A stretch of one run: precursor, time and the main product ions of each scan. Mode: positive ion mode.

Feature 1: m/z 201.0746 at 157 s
97.102 71;
140.964 54;
176.975 66;
179.001 43;
181.985 47;
182.975 12;
201.075 1000

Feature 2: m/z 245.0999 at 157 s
167.993 77;
193.899 187;
198.956 131;
199.051 120;
202.917 98;
204.014 170;
207.049 96;
213.067 50;
227.034 100;
228.961 118;
229.010 168;
229.077 178;
229.933 172;
243.044 23;
245.100 1000

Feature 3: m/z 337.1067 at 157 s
163.025 199;
236.926 186;
249.906 272;
258.894 113;
270.919 337;
290.903 135;
291.343 137;
320.917 205;
337.105 1000

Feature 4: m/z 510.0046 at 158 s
245.932 114;
247.937 186;
250.913 95;
275.869 132;
320.929 192;
397.488 105;
414.483 207;
426.838 101;
446.885 260;
453.938 128;
455.937 157;
466.043 128;
473.955 89;
484.891 120;
494.777 87;
498.495 750;
498.561 126;
501.077 136;
501.941 103;
501.985 225;
507.497 1000;
508.012 186

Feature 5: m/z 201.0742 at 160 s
99.043 130;
159.968 88;
176.980 112;
182.111 150;
184.980 195;
194.975 49;
197.047 119;
201.074 1000

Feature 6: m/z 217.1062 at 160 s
180.953 89;
197.932 99;
200.079 59;
200.954 96;
215.076 84;
217.108 1000

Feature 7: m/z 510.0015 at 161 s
245.939 166;
310.909 163;
325.916 158;
339.915 228;
360.934 176;
368.895 191;
374.800 200;
383.273 166;
403.929 198;
410.833 161;
410.956 215;
436.833 344;
442.989 161;
446.864 208;
464.313 215;
485.517 223;
489.276 218;
498.488 386;
502.416 228;
503.138 213;
507.507 1000;
508.006 272

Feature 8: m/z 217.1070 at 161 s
124.034 42;
131.973 43;
164.925 90;
165.016 78;
174.946 30;
182.026 97;
194.996 55;
199.168 91;
217.107 1000

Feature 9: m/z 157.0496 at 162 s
107.965 202;
115.968 296;
129.980 173;
133.978 494;
138.988 452;
139.075 94;
157.047 1000

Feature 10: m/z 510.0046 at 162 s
218.962 143;
249.904 149;
257.100 129;
282.861 136;
312.378 152;
320.911 221;
328.843 136;
375.926 129;
392.815 219;
395.010 142;
444.002 168;
465.186 203;
471.155 154;
471.823 211;
480.476 129;
490.911 131;
491.447 175;
498.498 587;
498.988 388;
500.004 196;
502.275 147;
507.494 1000

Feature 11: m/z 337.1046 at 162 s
101.064 135;
219.096 92;
244.912 128;
276.905 79;
292.097 90;
311.907 15;
320.319 97;
335.225 61;
337.104 1000

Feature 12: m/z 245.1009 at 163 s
172.953 127;
188.095 86;
223.044 110;
245.099 1000

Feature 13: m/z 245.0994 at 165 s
129.049 121;
155.914 137;
198.959 183;
208.071 142;
226.981 130;
227.950 97;
245.099 1000

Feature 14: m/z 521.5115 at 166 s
373.925 207;
374.821 165;
388.897 204;
413.916 109;
414.825 224;
444.841 112;
451.485 454;
455.303 314;
457.188 202;
480.500 182;
489.484 219;
498.492 1000;
498.985 230;
504.990 134;
507.496 717;
507.561 224;
507.873 146;
508.000 667;
510.030 162;
511.036 325;
516.496 204;
519.510 230

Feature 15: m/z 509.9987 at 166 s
223.891 102;
256.959 170;
292.823 111;
299.925 194;
308.905 161;
321.895 255;
321.928 161;
338.883 118;
340.922 244;
352.875 111;
394.972 151;
413.933 201;
420.495 194;
427.853 203;
430.861 236;
451.952 210;
451.996 144;
453.951 158;
498.495 577;
499.037 64;
499.244 85;
507.502 1000

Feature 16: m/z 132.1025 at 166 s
113.964 382;
132.101 1000

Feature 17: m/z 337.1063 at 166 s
131.086 191;
160.843 39;
162.036 144;
221.067 240;
266.976 142;
270.923 240;
284.879 187;
290.901 146;
301.895 103;
302.881 172;
309.932 189;
313.194 142;
319.293 191;
320.277 116;
335.231 150;
337.104 1000

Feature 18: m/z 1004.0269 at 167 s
84.910 129;
566.953 149;
677.969 159;
833.625 125;
898.291 85;
899.629 121;
910.595 139;
922.018 91;
933.588 103;
939.603 44;
944.004 1000;
944.928 87;
945.002 373;
947.732 60;
968.635 123

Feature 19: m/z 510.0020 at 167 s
232.922 251;
258.949 289;
324.880 267;
370.957 286;
395.991 412;
429.482 383;
430.862 338;
431.956 257;
450.319 260;
451.501 302;
454.953 293;
456.844 270;
465.864 286;
467.328 325;
472.819 293;
481.908 399;
485.566 453;
489.092 363;
500.489 312;
506.868 363;
507.496 1000;
508.009 264

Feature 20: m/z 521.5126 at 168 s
210.895 249;
229.918 183;
238.095 235;
248.921 203;
256.965 261;
285.880 174;
339.943 200;
341.000 296;
392.277 252;
422.075 217;
422.969 186;
429.961 220;
434.855 232;
452.059 171;
471.353 409;
498.490 832;
498.974 171;
507.498 1000;
507.994 365;
508.505 328;
508.996 229;
517.028 209

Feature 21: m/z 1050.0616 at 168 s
129.051 1000;
453.873 76;
469.654 53;
580.880 90;
724.679 42;
745.247 172;
781.135 62;
784.643 101;
856.786 187;
866.038 102;
869.170 112;
871.174 117;
871.775 67;
880.019 83;
887.767 76;
889.600 76;
910.642 70;
922.016 78;
922.635 53;
923.543 69;
939.605 87

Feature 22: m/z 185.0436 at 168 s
148.970 281;
149.126 481;
166.986 200;
185.042 1000

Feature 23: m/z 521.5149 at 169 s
173.997 123;
223.897 115;
229.920 80;
235.901 105;
244.928 116;
267.012 92;
274.923 104;
296.856 132;
319.303 98;
426.337 113;
451.487 120;
453.891 71;
463.788 140;
474.898 108;
485.021 88;
498.496 365;
499.303 98;
506.813 131;
507.503 1000;
507.995 399;
508.506 97;
519.996 100

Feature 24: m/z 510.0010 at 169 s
121.065 230;
176.064 114;
204.999 165;
268.891 118;
290.893 132;
341.928 151;
342.939 134;
361.933 147;
396.783 171;
411.867 248;
416.978 155;
418.805 116;
420.394 169;
433.951 112;
452.490 130;
453.864 246;
454.937 153;
498.490 302;
498.999 483;
500.514 120;
507.501 1000;
508.014 132

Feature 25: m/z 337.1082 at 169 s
152.095 204;
198.001 311;
235.049 285;
252.919 81;
256.900 212;
310.919 355;
320.032 76;
327.933 136;
335.056 151;
335.167 222;
335.291 102;
337.109 1000

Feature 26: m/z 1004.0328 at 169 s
84.908 79;
430.755 113;
507.521 129;
663.762 96;
718.681 73;
726.673 66;
796.832 40;
824.602 69;
922.002 57;
922.079 86;
935.609 77;
939.574 94;
943.204 57;
943.989 1000;
944.987 364;
945.990 93;
967.851 62;
981.064 45

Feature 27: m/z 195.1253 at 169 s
140.957 333;
161.987 51;
174.990 204;
176.980 1000;
177.006 235;
179.094 286

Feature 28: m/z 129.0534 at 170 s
102.091 215;
129.055 1000

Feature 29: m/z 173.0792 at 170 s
130.042 130;
137.972 145;
144.963 122;
155.031 106;
167.107 137;
173.079 1000

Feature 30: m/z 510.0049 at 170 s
95.012 106;
250.907 122;
299.935 192;
343.812 87;
354.868 122;
398.855 139;
407.054 101;
417.853 107;
433.475 76;
433.929 78;
439.961 82;
453.099 92;
453.934 66;
492.043 84;
498.496 336;
499.460 118;
500.482 91;
507.442 105;
507.498 1000;
507.617 97;
507.974 215;
510.000 130

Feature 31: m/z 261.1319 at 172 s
95.086 101;
205.920 81;
255.042 75;
261.130 1000

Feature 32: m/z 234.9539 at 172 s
173.932 1000;
193.944 565;
195.016 687;
198.931 1000;
207.054 522;
219.013 852

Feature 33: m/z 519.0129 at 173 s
232.923 125;
239.190 47;
297.959 107;
320.919 93;
342.924 163;
343.222 129;
349.932 98;
360.013 138;
388.887 95;
389.925 91;
396.895 115;
433.523 179;
451.496 104;
451.526 115;
456.285 152;
457.296 127;
463.828 175;
492.820 111;
498.491 684;
499.072 84;
507.497 1000;
516.506 177

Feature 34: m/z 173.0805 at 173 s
130.037 76;
133.980 97;
155.980 148;
173.078 1000

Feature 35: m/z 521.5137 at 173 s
203.001 196;
229.924 133;
236.978 128;
238.958 130;
256.966 148;
334.828 220;
365.814 157;
367.380 143;
378.856 281;
382.821 233;
401.273 131;
405.890 180;
437.008 137;
448.791 148;
460.279 169;
460.503 185;
493.819 148;
498.505 346;
507.497 1000;
508.003 169;
508.517 135;
518.993 211

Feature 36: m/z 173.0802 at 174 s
112.034 105;
148.054 109;
154.987 46;
167.957 71;
173.080 1000

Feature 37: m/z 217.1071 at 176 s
139.019 554;
157.045 685;
173.082 924;
185.081 620;
191.948 1000;
211.014 663;
215.026 848

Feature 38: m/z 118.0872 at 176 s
118.086 1000;
118.116 29;
118.317 52

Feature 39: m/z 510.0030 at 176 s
150.976 160;
173.998 209;
296.849 97;
302.903 209;
338.892 164;
339.868 219;
342.105 67;
350.869 166;
376.850 185;
377.196 203;
408.892 156;
415.904 105;
428.859 136;
429.852 134;
443.839 160;
447.874 138;
466.827 79;
488.017 75;
498.495 464;
498.995 146;
507.490 1000;
507.999 296

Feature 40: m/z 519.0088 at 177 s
304.856 180;
386.925 322;
393.372 221;
395.478 271;
395.979 188;
422.311 213;
442.368 190;
447.172 190;
471.139 305;
472.822 185;
473.357 239;
480.482 218;
480.847 188;
489.899 246;
493.870 206;
498.488 855;
498.987 1000;
507.501 901;
508.008 462;
510.015 190;
512.967 221;
516.490 254

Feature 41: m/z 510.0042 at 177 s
200.952 202;
247.931 193;
298.897 226;
308.900 99;
313.842 193;
316.861 138;
321.933 204;
345.905 163;
347.888 185;
351.837 222;
352.317 224;
422.788 132;
433.950 156;
443.430 145;
451.491 141;
452.519 105;
472.810 143;
492.841 110;
498.658 112;
499.009 156;
507.503 1000;
508.391 66

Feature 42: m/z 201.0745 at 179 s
158.957 69;
194.992 69;
195.018 52;
198.136 90;
201.075 1000

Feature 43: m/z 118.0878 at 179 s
117.959 147;
118.086 1000

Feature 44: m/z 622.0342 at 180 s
209.041 81;
274.953 58;
351.964 89;
360.874 92;
414.979 76;
428.847 69;
432.765 128;
462.828 131;
465.822 75;
475.988 65;
477.992 68;
485.889 58;
494.939 77;
496.986 118;
507.492 114;
537.428 111;
539.996 56;
554.471 98;
558.014 83;
574.758 63;
580.809 87;
622.031 1000

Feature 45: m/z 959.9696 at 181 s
442.482 96;
461.870 96;
519.529 22;
528.870 53;
665.688 130;
720.666 81;
723.321 103;
728.806 111;
730.176 60;
734.963 36;
748.978 36;
778.646 54;
788.635 91;
797.694 77;
804.673 62;
857.686 51;
866.152 91;
957.975 131;
959.968 1000

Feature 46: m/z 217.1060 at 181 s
157.044 24;
174.970 89;
189.984 72;
190.981 50;
201.148 57;
205.116 73;
217.103 1000

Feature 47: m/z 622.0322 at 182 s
186.966 58;
267.939 60;
269.928 87;
289.955 127;
295.191 78;
339.220 73;
347.176 50;
351.963 57;
428.847 54;
445.267 46;
450.942 65;
460.854 80;
485.970 79;
504.842 64;
510.783 54;
540.007 105;
549.299 54;
567.288 75;
575.130 61;
586.162 84;
600.476 52;
622.031 1000

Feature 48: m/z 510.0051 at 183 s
186.990 416;
229.920 90;
270.933 259;
284.791 158;
321.910 203;
340.923 73;
352.692 39;
353.785 154;
397.162 107;
398.197 54;
414.773 113;
442.491 167;
454.776 116;
471.918 129;
476.802 120;
488.809 77;
490.814 107;
493.295 109;
498.489 535;
507.505 1000;
508.007 358;
508.491 152

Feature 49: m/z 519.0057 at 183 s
95.011 123;
239.088 124;
250.905 71;
252.914 104;
259.949 82;
277.928 104;
299.069 96;
322.885 83;
342.923 66;
368.871 87;
390.880 82;
406.886 80;
436.944 95;
446.835 66;
462.986 67;
480.480 75;
497.146 97;
498.493 316;
499.511 119;
507.500 1000;
516.494 91;
519.003 243

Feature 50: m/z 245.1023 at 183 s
139.999 102;
151.981 83;
174.071 118;
211.135 95;
222.963 31;
245.101 1000

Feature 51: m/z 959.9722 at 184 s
433.501 92;
472.802 93;
621.923 36;
724.730 42;
761.753 103;
763.702 80;
765.673 55;
784.714 54;
813.651 70;
821.741 28;
843.645 82;
941.761 40;
942.850 48;
950.009 38;
950.479 52;
957.977 26;
959.963 1000

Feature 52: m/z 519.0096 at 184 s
195.984 322;
228.914 287;
311.372 483;
317.943 378;
325.179 413;
359.238 291;
362.919 326;
368.886 352;
395.997 339;
399.977 322;
453.943 335;
462.944 313;
480.470 304;
489.494 691;
498.494 639;
498.995 352;
499.165 317;
502.878 270;
507.491 1000;
507.992 304;
513.882 404;
516.491 383

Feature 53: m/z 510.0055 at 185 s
248.943 211;
249.002 120;
261.849 243;
326.853 150;
345.248 202;
366.865 300;
372.875 193;
381.459 164;
396.857 245;
404.895 161;
414.473 261;
420.861 132;
442.993 173;
451.482 180;
453.809 148;
463.001 166;
493.093 152;
498.492 937;
503.070 166;
507.501 1000;
507.986 195;
508.493 446

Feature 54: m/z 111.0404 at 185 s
77.998 242;
79.017 254;
88.025 1000;
97.031 348;
98.935 203;
99.014 65;
111.040 422

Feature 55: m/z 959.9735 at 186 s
416.914 109;
620.221 82;
713.211 42;
740.541 61;
769.170 80;
811.654 45;
827.626 65;
838.719 64;
898.640 32;
901.979 37;
903.131 41;
904.494 56;
925.817 32;
944.005 39;
948.917 19;
949.959 97;
950.504 40;
957.979 42;
959.971 1000

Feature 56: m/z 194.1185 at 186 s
133.084 276;
158.968 307;
174.979 274;
176.981 1000;
194.121 742

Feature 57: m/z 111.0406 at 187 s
87.004 206;
98.511 310;
99.531 1000;
108.517 371;
108.538 273;
108.563 49;
109.042 568

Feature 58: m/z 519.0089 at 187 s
211.897 442;
236.955 278;
250.913 367;
306.357 182;
321.927 185;
334.303 385;
364.890 260;
373.820 212;
386.993 254;
408.002 364;
410.930 251;
413.259 182;
424.469 257;
457.381 316;
476.939 233;
483.005 191;
498.503 412;
507.498 1000;
508.510 328;
511.518 316;
516.514 531;
519.014 188

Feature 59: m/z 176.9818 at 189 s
106.993 677;
141.956 864;
142.981 125;
150.046 1000;
158.962 594;
159.970 708

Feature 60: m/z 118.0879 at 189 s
109.698 45;
118.087 1000

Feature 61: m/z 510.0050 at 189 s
97.981 82;
185.950 113;
290.892 83;
291.902 146;
313.805 138;
361.845 81;
384.354 140;
403.818 127;
405.844 132;
426.849 116;
451.509 87;
454.806 82;
456.527 148;
458.215 97;
464.912 114;
467.154 116;
475.975 103;
480.481 140;
498.522 266;
498.837 97;
507.500 1000;
508.000 257

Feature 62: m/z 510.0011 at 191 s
166.037 109;
229.940 134;
247.089 109;
284.859 156;
290.928 150;
321.927 159;
360.991 135;
380.875 134;
441.822 103;
451.491 123;
470.818 140;
473.802 121;
484.781 109;
491.322 109;
497.806 150;
498.493 768;
498.662 173;
499.014 134;
501.900 143;
503.686 140;
507.499 1000;
507.995 358

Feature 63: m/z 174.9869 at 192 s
107.939 1000;
150.029 816;
157.091 874

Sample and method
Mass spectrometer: maXis
This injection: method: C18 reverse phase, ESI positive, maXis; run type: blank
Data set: Shiseido skin samples
Tags: skin, beauty products
Repository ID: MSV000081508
